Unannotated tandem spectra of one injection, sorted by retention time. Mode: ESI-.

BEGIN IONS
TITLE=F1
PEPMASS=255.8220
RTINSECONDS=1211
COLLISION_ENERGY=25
219.8450 100
255.8220 7
END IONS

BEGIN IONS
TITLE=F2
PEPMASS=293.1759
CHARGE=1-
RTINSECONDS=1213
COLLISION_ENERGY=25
236.1050 100
221.1542 69
293.1776 61
220.1469 20
193.1591 19
208.0644 11
249.1858 9
END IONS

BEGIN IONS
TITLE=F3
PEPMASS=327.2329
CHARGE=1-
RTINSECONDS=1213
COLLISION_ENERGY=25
283.2458 100
75.0077 83
230.9324 64
255.2324 54
301.2177 52
316.7339 51
299.2590 44
118.0396 41
END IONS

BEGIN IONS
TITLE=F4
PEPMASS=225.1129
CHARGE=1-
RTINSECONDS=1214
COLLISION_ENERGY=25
225.1122 100
164.8941 54
192.8900 36
181.1222 26
163.8869 24
178.8335 18
99.9245 15
181.0857 15
148.9001 15
181.1588 14
180.9467 13
83.0273 11
114.8505 10
END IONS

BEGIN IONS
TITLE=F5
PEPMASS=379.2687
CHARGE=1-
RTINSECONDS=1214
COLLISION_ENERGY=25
228.8716 100
271.5233 41
173.4996 41
108.2048 39
END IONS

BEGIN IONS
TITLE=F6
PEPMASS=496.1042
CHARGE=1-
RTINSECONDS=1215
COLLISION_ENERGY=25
458.1294 100
460.1256 98
496.1039 83
222.8503 25
301.2339 25
390.2740 21
429.2460 20
373.9892 17
END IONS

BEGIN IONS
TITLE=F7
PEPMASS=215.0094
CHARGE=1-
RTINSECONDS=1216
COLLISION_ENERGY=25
215.0092 100
182.8594 1
END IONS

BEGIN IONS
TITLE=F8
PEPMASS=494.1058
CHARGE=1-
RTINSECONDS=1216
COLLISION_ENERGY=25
458.1295 100
494.1043 58
456.1335 41
222.8500 19
220.8530 10
231.9308 9
289.8890 8
151.0509 5
481.3894 5
265.0110 5
END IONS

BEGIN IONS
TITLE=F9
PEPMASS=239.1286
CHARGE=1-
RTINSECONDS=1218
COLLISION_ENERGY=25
195.1381 100
102.9558 77
239.1281 58
206.9421 50
164.8954 28
223.0278 24
151.1114 23
163.8866 19
112.9850 17
195.1747 16
160.8422 15
195.1022 15
END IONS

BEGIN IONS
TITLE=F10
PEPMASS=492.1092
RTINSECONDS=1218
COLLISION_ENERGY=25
456.1324 100
492.1088 38
220.8520 21
301.2104 6
456.0596 6
91.9999 4
126.9898 4
END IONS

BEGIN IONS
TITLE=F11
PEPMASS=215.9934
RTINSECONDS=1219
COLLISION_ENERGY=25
215.9933 100
144.0079 2
157.8627 1
END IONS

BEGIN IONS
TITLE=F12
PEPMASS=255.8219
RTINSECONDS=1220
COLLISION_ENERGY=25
219.8449 100
255.8223 6
END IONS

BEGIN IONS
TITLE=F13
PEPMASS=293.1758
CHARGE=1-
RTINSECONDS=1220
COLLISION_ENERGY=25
236.1050 100
221.1543 75
293.1774 63
220.1468 20
208.0641 16
193.1591 14
249.1860 9
END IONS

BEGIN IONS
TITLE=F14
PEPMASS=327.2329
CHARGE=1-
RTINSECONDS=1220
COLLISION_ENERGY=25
283.2414 100
227.9051 65
75.0074 52
301.2375 50
110.9422 35
304.3022 33
162.0871 32
144.9066 31
77.0244 28
83.0984 28
END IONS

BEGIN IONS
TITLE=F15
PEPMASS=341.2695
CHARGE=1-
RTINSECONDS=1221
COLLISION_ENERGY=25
75.0076 100
297.2422 61
281.0882 55
283.2648 38
239.0406 36
299.0955 20
301.2137 20
113.0227 20
89.0231 18
230.8389 18
219.1380 16
201.8508 15
266.8268 15
END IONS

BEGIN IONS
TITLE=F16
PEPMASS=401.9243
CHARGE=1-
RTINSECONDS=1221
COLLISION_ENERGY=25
301.2176 100
263.8882 73
258.9384 35
266.0236 34
117.9420 28
END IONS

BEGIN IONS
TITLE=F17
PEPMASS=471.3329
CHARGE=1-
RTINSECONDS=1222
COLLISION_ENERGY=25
229.8841 100
223.0411 88
431.2181 87
299.2047 79
353.2726 76
113.0233 74
378.7151 73
END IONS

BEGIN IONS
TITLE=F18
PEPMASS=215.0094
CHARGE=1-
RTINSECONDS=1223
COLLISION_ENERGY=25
215.0093 100
215.1282 1
215.0583 1
215.0484 1
214.9606 1
END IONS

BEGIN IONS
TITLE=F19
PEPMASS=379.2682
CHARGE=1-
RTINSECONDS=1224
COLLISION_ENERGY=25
174.9554 100
110.9372 74
83.9786 63
92.8784 63
END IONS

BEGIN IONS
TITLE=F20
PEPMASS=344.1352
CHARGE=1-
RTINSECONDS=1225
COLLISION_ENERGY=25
208.0651 100
301.2357 81
250.0540 46
235.9601 34
154.1770 32
END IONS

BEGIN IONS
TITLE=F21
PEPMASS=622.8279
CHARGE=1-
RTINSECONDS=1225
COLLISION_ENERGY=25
301.2042 100
301.2433 73
231.9291 53
187.9406 52
83.8935 48
123.0187 47
491.9911 42
END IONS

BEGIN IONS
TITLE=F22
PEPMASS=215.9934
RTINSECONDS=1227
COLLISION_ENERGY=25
215.9934 100
144.0078 2
END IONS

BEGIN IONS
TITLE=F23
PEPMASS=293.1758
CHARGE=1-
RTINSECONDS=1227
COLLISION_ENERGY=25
236.1050 100
221.1542 78
293.1775 60
220.1459 20
193.1591 16
249.1859 8
208.0644 7
END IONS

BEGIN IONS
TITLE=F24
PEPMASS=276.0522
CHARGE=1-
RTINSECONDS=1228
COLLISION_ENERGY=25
208.0643 100
203.9393 12
227.2068 11
168.0521 7
133.0781 5
END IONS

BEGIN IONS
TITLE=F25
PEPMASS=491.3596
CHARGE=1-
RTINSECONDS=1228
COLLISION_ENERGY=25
156.1916 100
438.8446 98
110.9331 96
367.0641 94
345.1563 89
229.8094 88
END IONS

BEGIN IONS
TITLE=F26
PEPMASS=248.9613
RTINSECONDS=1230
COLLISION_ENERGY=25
112.9846 100
154.9723 10
END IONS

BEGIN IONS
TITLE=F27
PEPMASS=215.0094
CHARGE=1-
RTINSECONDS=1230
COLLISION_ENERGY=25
215.0092 100
215.1275 1
214.9597 1
215.0482 1
215.0571 1
END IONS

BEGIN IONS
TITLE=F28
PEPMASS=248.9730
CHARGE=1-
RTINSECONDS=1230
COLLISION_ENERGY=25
248.9728 100
112.9846 11
154.9728 1
END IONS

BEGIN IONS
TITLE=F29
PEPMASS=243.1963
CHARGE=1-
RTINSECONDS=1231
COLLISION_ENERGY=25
174.9554 100
243.1973 100
146.9605 30
225.1491 28
230.2821 12
110.0240 10
199.0983 9
144.8935 9
181.1605 9
115.9197 8
214.2551 8
199.8472 8
120.0203 8
END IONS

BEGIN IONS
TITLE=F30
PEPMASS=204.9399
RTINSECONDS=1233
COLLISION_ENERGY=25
162.8926 100
204.9399 68
113.0233 13
131.0340 7
161.0596 4
161.0227 4
161.0362 4
END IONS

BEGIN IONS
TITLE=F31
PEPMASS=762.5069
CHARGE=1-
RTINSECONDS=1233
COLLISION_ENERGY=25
327.2322 100
255.2323 75
301.2067 58
762.5166 52
283.2427 47
112.9842 42
301.2414 41
144.9007 32
511.1721 32
181.8647 26
END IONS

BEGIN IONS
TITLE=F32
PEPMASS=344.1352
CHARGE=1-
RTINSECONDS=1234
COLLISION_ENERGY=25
208.0636 100
227.3435 94
301.2342 93
339.4832 58
151.4436 48
89.3467 43
END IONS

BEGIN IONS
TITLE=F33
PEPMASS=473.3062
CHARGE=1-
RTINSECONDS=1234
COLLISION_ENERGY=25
473.3020 100
301.2072 14
334.2501 11
110.9388 11
88.8878 10
339.3725 10
247.7515 10
END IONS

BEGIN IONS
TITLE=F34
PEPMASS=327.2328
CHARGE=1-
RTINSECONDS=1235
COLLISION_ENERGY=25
283.2434 100
146.9379 46
263.8219 45
75.0076 45
85.9466 43
301.2267 41
110.9484 39
229.1983 37
177.0079 33
END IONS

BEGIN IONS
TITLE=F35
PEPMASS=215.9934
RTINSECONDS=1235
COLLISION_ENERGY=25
215.9929 100
144.0084 2
END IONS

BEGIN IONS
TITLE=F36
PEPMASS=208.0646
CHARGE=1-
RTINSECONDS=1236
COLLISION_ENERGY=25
208.0642 100
164.1060 3
142.0865 3
163.9857 3
145.0813 2
89.0186 2
END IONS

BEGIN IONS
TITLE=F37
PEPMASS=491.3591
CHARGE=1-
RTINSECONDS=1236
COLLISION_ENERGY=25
301.2086 100
301.2444 87
468.4909 52
456.2639 44
246.1270 43
END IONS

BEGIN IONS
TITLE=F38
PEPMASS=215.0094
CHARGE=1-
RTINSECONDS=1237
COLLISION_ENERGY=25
215.0092 100
214.9597 1
215.1272 1
END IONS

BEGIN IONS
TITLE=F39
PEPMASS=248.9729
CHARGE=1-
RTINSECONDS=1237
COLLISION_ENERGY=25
248.9727 100
112.9845 28
END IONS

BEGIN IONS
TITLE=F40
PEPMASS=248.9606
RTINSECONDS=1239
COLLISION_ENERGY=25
112.9846 100
END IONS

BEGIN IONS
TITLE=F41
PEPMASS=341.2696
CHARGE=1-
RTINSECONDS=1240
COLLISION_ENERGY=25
75.0075 100
297.2429 77
301.2402 56
283.2651 38
341.2697 31
281.0877 30
125.0249 19
END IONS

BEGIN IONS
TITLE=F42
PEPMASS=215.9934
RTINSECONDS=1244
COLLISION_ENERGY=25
215.9929 100
144.0082 2
END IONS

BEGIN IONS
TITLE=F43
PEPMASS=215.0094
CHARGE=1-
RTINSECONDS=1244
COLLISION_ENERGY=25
215.0092 100
215.1279 1
214.9601 1
215.0480 1
215.0573 1
END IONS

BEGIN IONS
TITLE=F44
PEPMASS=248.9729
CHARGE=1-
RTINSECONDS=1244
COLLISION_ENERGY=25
248.9728 100
112.9846 34
END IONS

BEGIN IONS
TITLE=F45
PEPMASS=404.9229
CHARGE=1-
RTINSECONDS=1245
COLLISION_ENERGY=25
301.2253 100
202.9260 47
297.1976 38
107.9958 35
END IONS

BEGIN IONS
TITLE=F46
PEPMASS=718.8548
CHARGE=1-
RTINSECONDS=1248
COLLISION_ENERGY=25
242.9430 100
174.9557 63
310.9306 42
228.7843 35
378.9198 33
667.6490 27
144.9052 25
301.2381 25
204.2545 23
294.9564 23
84.9382 22
492.9790 22
210.7681 21
176.8487 21
END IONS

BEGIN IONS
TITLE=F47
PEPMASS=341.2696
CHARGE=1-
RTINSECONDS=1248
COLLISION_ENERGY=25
75.0074 100
297.2428 32
301.2382 27
281.0877 21
341.2693 19
301.2037 17
115.9200 17
283.2648 14
94.1136 12
END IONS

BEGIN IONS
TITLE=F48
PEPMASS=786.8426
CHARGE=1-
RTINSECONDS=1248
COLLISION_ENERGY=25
242.9453 100
378.9154 65
301.2249 56
310.9292 53
485.8994 51
566.9418 51
225.1969 41
END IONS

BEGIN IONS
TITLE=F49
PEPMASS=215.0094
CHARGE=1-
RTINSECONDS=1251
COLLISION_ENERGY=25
215.0092 100
215.1281 1
215.0577 1
215.0482 1
214.9597 1
END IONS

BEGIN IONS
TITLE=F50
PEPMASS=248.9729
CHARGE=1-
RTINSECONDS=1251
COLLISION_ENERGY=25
248.9728 100
112.9845 21
END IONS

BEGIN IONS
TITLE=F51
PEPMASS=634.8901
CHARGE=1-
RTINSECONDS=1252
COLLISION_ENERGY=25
226.9655 100
158.9764 44
294.9528 35
227.9207 34
301.2295 34
501.0203 26
476.3991 25
566.7691 23
247.8310 23
597.9840 22
374.0467 22
211.2018 21
409.1689 21
END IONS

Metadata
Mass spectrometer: Thermo Q Exactive Plus Orbitrap
Study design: Hepatic lipidomics in mice tests how overexpressed LBP (LBP knock-in) changes liver lipid composition on normal or 16-week high-fat diet. A second set compares wild-type mice after 24 h fasting with and without 3 h N-acetylcysteine treatment.
Method: negative mode, reversed phase C18
Run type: pooled QC
Sample: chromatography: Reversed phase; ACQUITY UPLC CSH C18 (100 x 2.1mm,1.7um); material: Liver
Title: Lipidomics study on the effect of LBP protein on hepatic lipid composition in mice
